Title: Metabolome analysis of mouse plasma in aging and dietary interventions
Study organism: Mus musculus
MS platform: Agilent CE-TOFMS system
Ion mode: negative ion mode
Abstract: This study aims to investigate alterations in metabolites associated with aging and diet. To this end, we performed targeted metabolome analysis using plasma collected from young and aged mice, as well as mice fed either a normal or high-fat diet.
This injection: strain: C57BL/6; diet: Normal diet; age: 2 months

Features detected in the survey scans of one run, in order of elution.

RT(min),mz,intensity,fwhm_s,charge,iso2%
15.19,61.090,3.4e3,20,-,-
15.20,60.324,5.3e3,7,-,-
15.20,118.275,2.2e3,3,-,-
15.20,144.996,1.6e3,5,-,-
15.21,77.996,2.7e3,3,-,-
15.22,58.941,4.6e3,5,-,-
15.22,118.148,2.2e3,9,-,-
15.22,118.654,1.9e3,5,-,-
15.22,124.035,1.8e3,3,-,-
15.22,118.819,1.7e3,6,-,-
15.23,60.301,5.8e3,7,-,-
15.23,120.332,5.3e3,5,-,-
15.23,134.044,2.5e3,36,-,-
15.24,60.809,3.0e3,10,-,-
15.24,118.312,2.1e3,10,-,-
15.25,120.843,3.0e3,11,-,-
15.26,59.983,1.3e4,23,-,-
15.26,92.191,3.7e3,10,-,-
15.29,60.501,4.0e3,5,-,-
15.29,118.730,1.6e3,5,-,-
15.31,120.402,5.1e3,8,-,-
15.31,129.054,5.0e3,10,-,-
15.31,122.046,2.8e3,7,-,-
15.31,61.372,1.9e3,5,-,-
15.32,58.838,4.6e3,5,-,-
15.32,118.154,2.3e3,8,-,-
15.33,60.519,4.0e3,6,-,-
15.33,77.993,2.9e3,5,-,-
15.33,124.039,1.5e3,4,-,-
15.33,96.973,1.5e3,4,-,-
15.34,128.036,7.7e3,9,-,-
15.34,94.991,1.5e3,25,-,-
15.35,59.698,1.3e4,5,-,-
15.35,60.768,3.0e3,6,-,-
15.35,134.047,2.2e3,5,-,-
15.36,59.979,1.3e4,7,-,-
15.36,92.132,8.3e3,13,-,-
15.36,60.211,6.7e3,5,-,-
15.37,92.269,2.9e3,5,-,-
15.37,118.565,1.9e3,5,-,-
